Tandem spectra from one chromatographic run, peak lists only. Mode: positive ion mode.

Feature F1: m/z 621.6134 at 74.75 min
365.3923,100 347.4293,69 239.1945,65 197.2074,61 309.3086,61 183.2372,58 225.2809,50 211.1749,44 297.2739,41 155.0510,37

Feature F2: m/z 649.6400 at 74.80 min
392.4100,100 393.4104,54 374.3900,37 631.7501,28 375.4537,24 373.3738,24 632.7499,12 239.2565,10 297.2420,10 183.1925,8

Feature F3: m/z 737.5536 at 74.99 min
263.2012,100 719.6735,77 663.5045,67 613.5981,55 601.5107,44 720.5381,29 475.4084,26 425.5096,24 681.6433,22 184.0747,20

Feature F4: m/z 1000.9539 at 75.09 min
701.8168,100 984.0618,86 982.5338,40 661.5574,28 869.6932,25 658.7399,19 782.6765,19 703.7941,18 673.7420,18 983.3715,18

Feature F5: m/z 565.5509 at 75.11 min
309.3025,100 253.2530,51 291.2991,45 297.3035,37 169.0983,27 155.1857,17 127.1686,17 197.2390,15 183.1822,15 547.4699,12

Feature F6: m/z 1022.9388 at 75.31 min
677.8257,100 1005.9688,39 737.7515,13 1004.7549,9 740.8044,8 720.7353,8 976.3604,7 739.9312,7 663.4650,6 637.6867,5

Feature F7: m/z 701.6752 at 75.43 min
419.4362,100 401.4085,55 391.3708,54 373.3608,35 317.3063,9 289.2678,7 293.3362,7 363.3819,7 233.2557,7 275.3284,7

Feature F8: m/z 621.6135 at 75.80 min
365.3398,100 347.3904,82 239.2551,71 309.3034,55 155.1198,46 297.3528,43 197.1924,41 225.2255,35 211.2560,28 169.0763,27

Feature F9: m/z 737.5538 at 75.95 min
263.2300,100 663.5053,44 319.2667,36 719.7275,29 425.4963,27 720.6050,21 184.0240,19 611.5360,13 186.1376,12 591.8079,12

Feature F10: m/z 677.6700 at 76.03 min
393.3751,100 392.4020,97 660.5342,92 659.7476,80 621.4512,61 617.4960,51 420.4520,47 661.4609,45 394.4471,22 337.3352,20

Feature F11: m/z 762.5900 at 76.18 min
184.0245,100 185.0455,23 577.6499,12 186.0239,9 378.3463,3 744.6928,2 621.5542,2 745.7653,2 385.2085,1

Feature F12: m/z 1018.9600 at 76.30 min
717.7386,100 605.5917,90 719.7432,71 633.6371,54 689.7128,40 745.7870,16 691.6865,15 1001.9617,13 661.7381,12 663.7143,8

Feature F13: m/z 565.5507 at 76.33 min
309.3529,100 548.4289,58 547.3862,51 169.1439,43 253.1899,35 197.2281,30 341.3398,25 291.2020,22 155.0721,20 225.2565,15

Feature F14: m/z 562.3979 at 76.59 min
544.6239,100 527.3843,28 320.8068,28 508.9313,23 545.4544,23 436.6767,22 277.2658,21 503.3751,20 278.7059,20 462.2560,18

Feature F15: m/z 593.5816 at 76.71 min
584.8976,100 281.3004,73 309.3440,69 337.3514,61 585.5497,55 319.3490,47 297.3024,45 575.6511,44 141.1858,43 183.1984,39

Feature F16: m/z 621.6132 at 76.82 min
337.3895,100 325.3860,53 319.3424,53 281.3214,47 197.2387,44 155.1754,42 309.3603,41 183.2370,36 603.5546,31 239.2773,27

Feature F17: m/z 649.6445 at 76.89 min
375.3750,100 393.3977,92 239.1873,58 337.4172,57 297.2389,47 631.6990,45 253.2271,44 169.1860,42 211.1274,37 632.5921,33

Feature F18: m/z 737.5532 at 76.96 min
263.2413,100 663.5121,32 475.4043,28 613.5469,26 601.5256,18 719.7943,16 591.6779,16 455.3623,15 597.4673,13 519.3998,13

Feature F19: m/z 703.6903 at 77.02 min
184.0176,100 685.5991,22 364.2668,16 365.2692,15 391.4791,8 419.4102,6 339.3277,5 340.3218,4 373.3601,4 253.2390,2

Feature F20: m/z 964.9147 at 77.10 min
663.6771,100 579.5895,89 691.7271,50 607.6871,6 664.5541,4 947.8725,4 690.7875,2 635.6364,1 551.6032,1

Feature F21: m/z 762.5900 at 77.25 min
184.0072,100 184.9970,24 577.5237,11 186.0034,10 621.7476,3 378.4547,3 497.5240,2 524.4977,2 744.4568,2 745.5609,1

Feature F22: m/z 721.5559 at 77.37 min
184.0493,100 595.4976,32 606.3924,28 704.5671,21 661.4438,15 185.0425,15 597.6108,13 580.6717,9 693.7511,5 596.4429,4

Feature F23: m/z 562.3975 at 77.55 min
544.5007,100 545.4814,87 527.5322,56 280.2186,50 380.9828,34 436.9835,32 554.0671,31 210.1852,30 540.8831,29 500.7195,28

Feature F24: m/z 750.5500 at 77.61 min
364.2531,100 390.2688,60 387.2830,41 732.5710,24 392.4129,19 609.6268,15 361.2724,12 707.6213,7 365.3429,6 359.3235,5

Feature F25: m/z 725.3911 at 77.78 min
364.2183,100 666.5125,96 365.2360,76 351.3831,50 707.6815,41 362.3263,28 708.4265,27 361.2700,22 682.4767,20 339.9810,16

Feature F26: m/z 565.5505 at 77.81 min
309.3200,100 548.3879,88 547.4671,70 281.3089,46 291.2788,32 239.1483,24 341.2898,23 556.9124,22 310.3197,22 258.0996,18

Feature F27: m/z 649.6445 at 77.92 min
649.6395,100 631.6183,57 365.2714,51 632.6225,36 309.2562,33 239.2395,31 183.2238,31 347.3438,26 197.1578,26 325.3575,24

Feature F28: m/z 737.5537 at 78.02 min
263.2712,100 663.4609,82 613.7769,72 601.7230,40 719.7724,33 591.6885,30 183.9641,27 720.4671,26 695.3728,19 475.2271,16

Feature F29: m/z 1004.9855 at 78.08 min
986.7773,100 703.8036,55 659.8517,49 891.7634,47 919.5396,47 869.3762,47 795.7482,42 654.5999,40 537.6810,37 620.6703,34

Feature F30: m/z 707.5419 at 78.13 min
183.9885,100 185.1046,16 592.3307,6 581.5334,6 690.4522,5 583.4800,4 561.5915,4 689.6458,4 595.5847,3 580.2728,3

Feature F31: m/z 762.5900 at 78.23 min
184.0158,100 185.0306,20 577.5635,13 186.0579,7 621.6411,4 378.3300,3 745.7104,3 744.3853,2 385.3396,1 476.3066,1

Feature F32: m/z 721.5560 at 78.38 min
184.0214,100 595.4755,36 704.6273,22 606.3485,20 661.4506,14 185.0696,12 703.6550,7 465.4036,4 469.3568,4 597.5554,4

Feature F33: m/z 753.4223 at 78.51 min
392.2863,100 393.3082,79 379.3553,50 361.3035,49 735.6181,41 364.2696,24 362.2717,21 736.4319,19 365.2579,19 612.5805,17

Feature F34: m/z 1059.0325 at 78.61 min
1042.0178,100 1040.6257,36 927.9781,34 1033.5492,31 675.9030,23 728.2009,21 730.0031,21 870.1119,20 894.4324,19 812.9424,19

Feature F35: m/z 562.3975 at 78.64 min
544.5214,100 545.4787,45 450.4585,34 527.3769,32 280.2238,27 506.1461,17 263.1897,16 300.2338,16 535.1673,16 325.3460,14

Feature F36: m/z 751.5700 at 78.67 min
364.3688,100 365.2488,96 391.2844,60 388.3768,60 627.6178,57 733.5765,53 387.3854,49 610.5974,30 390.3020,29 392.3539,29

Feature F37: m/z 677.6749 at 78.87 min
617.5295,100 337.3347,71 660.4631,52 659.6548,48 184.0795,44 325.3495,40 621.5157,34 197.1327,28 281.3010,27 661.3290,25

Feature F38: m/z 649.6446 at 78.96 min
632.7050,100 631.6615,98 393.4522,33 337.2517,26 375.3860,23 211.1603,23 183.1767,20 297.3260,20 225.2852,19 169.0817,18

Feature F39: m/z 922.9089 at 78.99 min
577.6055,100 904.8312,26 663.6876,21 662.5886,18 677.7570,18 837.8001,18 905.8323,17 641.6827,15 639.9408,14 665.2990,11

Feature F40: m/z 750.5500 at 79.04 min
364.2578,100 390.2831,62 387.2855,52 732.5948,42 392.2765,29 609.6223,15 361.3425,13 626.6000,8 359.3361,8 365.3930,6

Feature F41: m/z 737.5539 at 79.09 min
263.2755,100 719.6158,42 613.5696,34 591.7845,27 601.7043,25 663.5569,22 184.1411,13 625.3964,12 679.5786,11 457.1821,10

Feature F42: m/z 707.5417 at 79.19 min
184.1148,100 185.0378,26 690.4771,15 267.2658,10 592.5380,10 186.0627,8 580.4354,7 583.5388,6 582.2922,6 581.4566,6

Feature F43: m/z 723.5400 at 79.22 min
599.6099,100 706.5049,17 364.3170,8 597.4345,6 664.5844,6 359.3301,5 249.2732,5 365.4297,5 681.6414,5 577.4905,5

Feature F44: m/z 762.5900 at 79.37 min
184.0290,100 184.9899,23 577.5659,12 186.0817,10 621.5004,5 378.3271,5 480.5692,3 745.6892,2 744.6306,2 506.3876,2

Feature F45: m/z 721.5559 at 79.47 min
183.9940,100 661.4650,35 606.3342,30 595.3867,21 704.4849,20 185.0104,16 703.4582,12 597.4885,12 622.6811,5 580.6334,4

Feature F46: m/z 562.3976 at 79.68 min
544.5399,100 545.4005,49 526.4712,43 527.6226,39 363.3098,36 503.1060,34 480.5088,31 285.0157,30 250.1596,29 263.2603,27

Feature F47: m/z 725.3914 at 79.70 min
364.3074,100 666.5552,88 351.3340,72 365.3425,58 707.5546,34 362.3203,25 708.4340,25 361.3173,23 682.5450,13 627.6889,8

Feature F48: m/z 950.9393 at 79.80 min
651.6301,100 605.6459,85 933.9029,78 603.6523,41 303.0992,38 673.8104,37 691.4060,32 677.6312,29 551.5422,26 914.9170,26

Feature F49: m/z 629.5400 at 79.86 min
341.2753,100 342.2699,39 345.2404,29 343.3226,25 271.3089,11 612.4865,6 267.2844,6 289.3073,6 611.4186,4 395.3006,4

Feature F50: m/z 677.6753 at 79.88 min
660.5594,100 659.6775,61 617.5330,53 184.1356,34 621.5067,33 393.4821,32 337.3491,28 369.3963,25 661.6467,21 197.1600,21

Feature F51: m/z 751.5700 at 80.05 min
364.2639,100 390.3875,70 365.2863,65 391.2540,58 733.5981,55 387.3102,39 388.3303,31 392.3630,30 627.6401,28 393.3489,22

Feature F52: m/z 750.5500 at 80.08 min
364.2323,100 390.2623,76 387.2831,40 732.5847,35 392.2536,32 609.6168,18 365.2817,12 361.3163,11 707.5259,9 626.5587,8

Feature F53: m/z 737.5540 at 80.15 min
263.2963,100 591.6850,41 613.5684,31 720.5314,30 728.4544,25 663.5294,17 601.4563,16 566.0089,15 681.7021,14 183.9751,13

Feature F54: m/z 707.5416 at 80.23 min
184.0337,100 184.9758,17 689.6045,14 581.3671,14 592.3879,8 583.5125,7 566.5096,7 580.6855,6 561.5165,5 266.3152,5

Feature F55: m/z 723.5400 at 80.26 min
599.5987,100 664.5361,30 706.6713,15 625.6368,11 364.3461,11 249.2778,11 705.6176,11 577.6660,9 597.4684,7 600.7010,6

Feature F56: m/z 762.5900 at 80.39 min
184.0113,100 184.9989,20 577.5719,13 186.0653,11 378.3083,6 621.6131,4 744.4126,3 745.4164,3 719.5767,2 399.7155,1

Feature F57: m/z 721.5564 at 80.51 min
184.0377,100 606.4554,48 595.3836,38 704.5447,26 185.0107,22 661.5538,19 703.7330,18 597.4790,13 662.6393,8 580.6299,7

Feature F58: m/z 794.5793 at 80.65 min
653.5742,100 183.9986,72 735.6035,64 523.4907,55 549.6282,43 521.4893,29 495.4714,17 535.4929,15 777.6393,13 614.5759,12

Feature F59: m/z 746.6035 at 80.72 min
184.0095,100 605.5896,92 703.5020,11 704.4913,4 729.5670,3 604.8993,3 728.5434,3 184.9664,2 463.3178,2 603.5712,1

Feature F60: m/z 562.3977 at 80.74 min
544.5046,100 280.2544,40 545.4253,33 503.3456,32 391.2895,23 534.8941,21 436.9211,17 303.2942,17 461.0948,17 553.9765,16

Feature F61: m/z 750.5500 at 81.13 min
364.2395,100 390.2754,60 387.2393,53 732.5786,34 392.3860,27 609.6112,21 361.2676,16 184.0712,11 365.2275,8 627.6641,7

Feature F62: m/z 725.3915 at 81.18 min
666.5086,100 364.2547,98 365.2457,70 351.3765,43 708.4594,37 707.5610,27 362.2441,26 361.2829,25 339.9864,11 682.5906,11

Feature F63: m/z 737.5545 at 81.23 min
263.3011,100 663.5276,66 719.6839,51 475.4662,23 613.6190,21 601.4841,20 184.1135,17 611.5743,16 185.1046,16 245.2822,14

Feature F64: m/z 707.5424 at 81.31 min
184.0374,100 184.9525,19 583.6347,16 592.5227,10 581.4569,6 566.5308,5 689.8216,4 647.5071,4 561.6359,4 587.8621,3

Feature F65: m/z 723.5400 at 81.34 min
599.5972,100 706.4033,27 364.2975,13 625.6383,13 664.4965,12 681.5468,7 600.6385,6 596.3903,6 663.4492,6 249.2395,4

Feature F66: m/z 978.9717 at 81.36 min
755.5401,100 962.0245,86 723.8845,67 679.6481,62 846.8823,55 697.7681,46 706.7865,46 943.5248,46 794.6677,44 869.7698,43

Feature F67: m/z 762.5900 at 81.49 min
184.0340,100 577.6394,17 185.0142,16 186.0555,7 744.6432,4 621.5726,4 378.3112,3 745.7524,3 385.2532,2 523.5647,1

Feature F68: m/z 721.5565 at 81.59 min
184.0812,100 606.3682,70 595.5023,43 704.5150,37 597.6439,22 661.5240,19 185.0082,16 580.6036,16 703.8678,12 469.2183,8

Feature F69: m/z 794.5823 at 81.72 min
653.6342,100 184.0003,81 523.4990,54 549.4711,44 735.4988,43 521.3983,24 614.7712,18 495.4041,14 777.7556,13 535.6381,10

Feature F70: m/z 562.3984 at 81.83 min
544.6201,100 545.4250,43 502.7743,25 305.2668,19 307.2731,18 186.1607,13 552.0853,12 554.3674,12 406.4620,11 546.5346,11

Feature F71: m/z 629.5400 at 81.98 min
341.2766,100 342.2655,48 343.2955,34 345.2570,23 271.2498,11 289.2601,9 267.2507,7 175.1525,6 611.5088,5 173.0630,5

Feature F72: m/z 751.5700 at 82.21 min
364.3073,100 733.5750,51 365.3068,49 627.6490,42 390.3635,36 388.4028,30 391.3735,29 392.2556,22 393.3227,21 361.3406,18

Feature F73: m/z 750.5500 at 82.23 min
364.2220,100 390.2748,49 387.2471,40 392.2898,26 732.6705,23 361.3024,13 609.6693,13 707.6531,10 365.2330,8 626.6754,7

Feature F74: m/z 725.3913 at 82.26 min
666.5328,100 364.2784,64 365.3122,45 351.4000,44 708.4221,33 707.6519,29 362.2607,26 361.2744,17 682.6210,11 627.6686,10

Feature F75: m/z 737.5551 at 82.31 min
263.2934,100 613.6552,41 719.7360,28 601.3936,27 663.5710,23 591.6820,23 705.6138,13 494.5374,12 720.5583,12 679.6887,11

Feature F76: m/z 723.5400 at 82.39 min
599.4967,100 706.5298,20 365.4380,14 664.5794,13 600.5276,10 625.6324,10 577.5246,10 364.3332,9 705.7311,8 681.6305,6

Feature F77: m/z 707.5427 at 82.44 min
184.0145,100 185.0991,21 689.5103,9 583.4941,7 186.0386,6 279.3342,5 609.5863,5 606.5799,4 672.4180,4 592.3320,3

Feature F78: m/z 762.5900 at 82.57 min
184.0076,100 185.0164,25 577.6460,12 186.0222,8 745.6213,6 621.4752,4 719.6100,3 498.4275,2 378.2371,2 537.9647,2

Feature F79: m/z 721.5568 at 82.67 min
184.0068,100 595.3716,84 606.3969,65 704.6082,39 661.4433,29 597.6758,24 185.0533,23 580.5099,14 575.4610,8 469.3624,6

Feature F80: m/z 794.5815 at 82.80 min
653.6768,100 735.5790,97 184.0251,83 523.5367,78 549.4992,67 521.5349,41 614.7166,33 495.5250,27 777.6443,23 457.3362,20

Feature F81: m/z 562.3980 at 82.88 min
544.4891,100 545.4700,70 502.3210,35 280.3128,23 455.9262,21 503.3883,21 439.3481,16 518.3242,16 222.2435,15 436.0933,15

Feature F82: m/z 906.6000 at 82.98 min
607.5473,100 633.6219,78 606.4710,48 605.6133,48 646.5948,44 889.9933,31 821.5509,29 604.6613,26 579.5852,26 577.5614,17

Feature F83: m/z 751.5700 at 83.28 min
364.2737,100 365.2487,96 391.2846,75 390.3585,67 733.5825,58 388.3483,52 392.3364,34 387.2924,31 610.6226,27 393.3375,24

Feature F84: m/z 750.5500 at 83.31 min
364.2354,100 390.3302,54 387.2571,53 732.5784,42 392.3199,25 609.5405,20 365.3438,14 361.2914,10 626.7096,10 707.6924,9

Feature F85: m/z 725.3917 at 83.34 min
666.4811,100 365.2579,78 364.2605,72 707.5801,38 351.4136,35 362.3384,29 361.3026,23 708.4088,13 682.7141,13 627.7036,10

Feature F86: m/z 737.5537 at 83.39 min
263.2697,100 601.4555,36 613.5314,18 663.4631,18 720.5187,13 625.5975,13 475.3636,12 729.4000,11 719.6862,11 607.5206,10

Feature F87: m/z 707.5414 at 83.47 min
184.0244,100 581.4037,23 583.6639,17 561.6365,9 185.0650,9 592.4802,7 606.5921,7 609.7501,6 534.3768,6 566.6802,5

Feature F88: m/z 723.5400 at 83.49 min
599.6193,100 705.5842,15 664.5805,15 706.5682,13 364.2630,9 625.6732,8 577.5598,5 597.4791,5 365.2505,5 510.5853,4

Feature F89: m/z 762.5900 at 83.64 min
183.9846,100 184.9643,34 577.5200,21 186.0404,8 621.6471,6 745.4211,6 744.4968,5 762.6008,5 378.2570,4 524.4092,4

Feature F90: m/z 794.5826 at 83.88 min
184.0245,100 653.6048,94 523.5549,79 735.5841,61 521.4758,49 549.5416,45 495.4712,27 777.6119,24 614.7927,18 459.2763,15

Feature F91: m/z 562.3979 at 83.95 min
544.6505,100 527.6480,44 304.2021,28 546.3051,25 478.5584,23 475.0351,17 256.2330,15 246.2976,15 464.4490,12 427.3629,12

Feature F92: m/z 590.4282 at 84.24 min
573.4115,100 572.6124,12 335.3230,7 530.4595,6 531.3244,5 221.0695,4 582.0773,4 175.1618,3 535.4061,3 407.4147,3

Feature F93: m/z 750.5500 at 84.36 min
364.2003,100 390.2263,74 387.2722,43 732.5640,41 361.3410,22 392.3763,20 609.5953,13 707.5144,12 626.5993,12 365.1342,9

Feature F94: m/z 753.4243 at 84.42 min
393.3343,100 392.2828,97 379.3848,55 735.6713,51 361.3622,44 362.3088,33 736.5116,22 612.5837,15 364.3430,11 693.7799,8

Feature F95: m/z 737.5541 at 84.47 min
263.1871,100 719.5330,40 565.5666,35 601.5517,23 720.5876,21 663.6367,18 707.2999,18 591.7109,18 696.7758,17 475.3870,16

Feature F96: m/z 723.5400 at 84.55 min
599.5016,100 364.3147,11 706.6254,9 664.5519,8 625.6432,7 597.0683,7 705.5884,6 653.5897,5 360.2798,5 607.3357,4

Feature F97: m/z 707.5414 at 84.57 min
184.0007,100 689.5640,13 185.1157,11 581.4564,6 592.4467,6 561.5999,5 185.9583,5 595.1593,4 673.0276,3 587.6755,3

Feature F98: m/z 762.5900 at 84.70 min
184.0050,100 185.0751,26 577.5411,22 621.6616,10 186.0049,10 378.3821,7 704.6141,5 745.9404,4 678.2698,3 497.3490,3

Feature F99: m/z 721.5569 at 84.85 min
184.0111,100 595.2698,75 606.4662,49 704.2295,33 597.5296,28 661.5515,27 185.0246,25 469.2920,9 580.6397,7 596.4472,5

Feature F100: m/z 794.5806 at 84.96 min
653.5670,100 523.4807,92 183.9945,79 735.5966,55 549.4988,48 521.4709,44 794.5724,39 535.5494,20 577.5675,19 777.5649,15

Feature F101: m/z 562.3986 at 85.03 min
544.4737,100 280.1581,33 527.4962,29 545.4698,27 420.5055,22 526.4971,19 516.2280,18 450.1133,17 436.8530,16 502.4179,15

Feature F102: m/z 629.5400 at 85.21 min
341.3015,100 342.2851,36 345.2879,24 343.2977,20 271.2234,9 289.2367,6 163.1524,4 612.5064,3 611.4579,3 201.1200,3

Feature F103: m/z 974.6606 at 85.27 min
655.7060,100 654.9547,77 957.9796,75 957.0433,67 439.2755,40 589.6943,37 627.5106,35 321.0491,34 331.2498,32 665.5864,29

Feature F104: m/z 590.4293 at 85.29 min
573.3539,100 572.4683,10 530.3184,8 135.1739,3 237.1909,3 582.4674,3 518.3322,3 455.3694,3 326.3297,2 562.5363,2

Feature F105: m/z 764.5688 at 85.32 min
623.6220,100 378.3923,30 705.4580,16 721.5560,13 747.0940,12 183.9974,9 404.3727,9 185.0384,8 524.1669,7 609.5248,7

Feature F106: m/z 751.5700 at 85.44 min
364.2748,100 365.2953,96 390.3317,58 387.2394,52 388.3447,47 610.4969,44 733.5161,36 392.4564,29 393.3860,24 627.6966,21

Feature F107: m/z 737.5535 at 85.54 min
263.2466,100 613.4824,29 475.3901,27 719.6314,25 601.6508,19 591.6770,19 453.4183,14 184.1599,13 519.3351,11 419.4522,11

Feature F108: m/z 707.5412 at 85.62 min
183.9870,100 184.9898,25 689.6053,12 566.5854,9 592.4138,8 561.6947,7 647.5983,6 497.3661,5 690.5101,5 581.4438,5

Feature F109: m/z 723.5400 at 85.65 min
599.5835,100 706.5165,15 664.4099,11 625.6234,10 364.2312,9 705.7555,8 600.5452,8 577.7581,8 249.2668,7 597.4928,5

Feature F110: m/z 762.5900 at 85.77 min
183.9795,100 185.0498,28 577.5443,21 185.9994,10 744.7131,8 621.6526,7 378.3068,7 385.2997,3 498.3798,3 745.6580,3

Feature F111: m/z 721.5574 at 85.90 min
183.9995,100 595.4551,51 606.4639,38 704.2072,35 661.6432,29 597.5827,15 185.1402,15 670.5807,5 705.0146,5 482.3386,5

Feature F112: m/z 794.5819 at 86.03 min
653.6140,100 183.9994,71 523.5618,62 735.6213,43 521.5609,33 549.5809,28 537.5545,15 495.4955,14 535.5379,13 777.6570,13

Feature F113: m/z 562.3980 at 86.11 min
544.8029,100 545.5530,66 427.0486,45 526.3091,42 280.2539,37 399.1979,32 436.2734,31 502.4192,27 273.7733,25 505.3022,25

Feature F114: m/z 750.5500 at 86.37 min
364.2566,100 387.2926,66 390.3232,63 732.6764,50 392.3218,26 609.5605,18 361.2830,16 707.6442,10 750.5517,10 359.3719,9

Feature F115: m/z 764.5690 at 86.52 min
623.4953,100 746.9598,31 184.0832,27 705.5297,24 493.4821,20 378.3821,18 624.8105,14 521.6418,14 184.9350,12 579.7318,10

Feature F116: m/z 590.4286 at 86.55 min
573.3811,100 265.2404,5 530.5214,5 252.1308,4 554.5824,4 582.7079,4 572.2222,3 266.3232,3 555.6949,3 279.3201,3

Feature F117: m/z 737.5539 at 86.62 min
263.2167,100 613.6103,29 719.1720,18 475.3359,16 519.4504,14 663.5758,12 465.3680,11 719.9161,11 375.1802,11 378.1511,10

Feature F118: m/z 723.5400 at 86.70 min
599.5737,100 706.4891,16 663.4713,15 664.6819,13 364.3141,11 249.2028,9 365.3006,6 616.5214,6 625.5572,5 577.7628,5

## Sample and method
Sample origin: Homo sapiens
Mass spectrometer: LTQ Orbitrap Velos
Preparation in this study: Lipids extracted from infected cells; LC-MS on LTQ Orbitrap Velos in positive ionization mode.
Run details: method: lipidomics, positive ionization, LTQ Orbitrap Velos; treatment: icSARS-CoV infection; time: 60 h post-infection; material: cells; strain: 2B4; dose: MOI 5
Data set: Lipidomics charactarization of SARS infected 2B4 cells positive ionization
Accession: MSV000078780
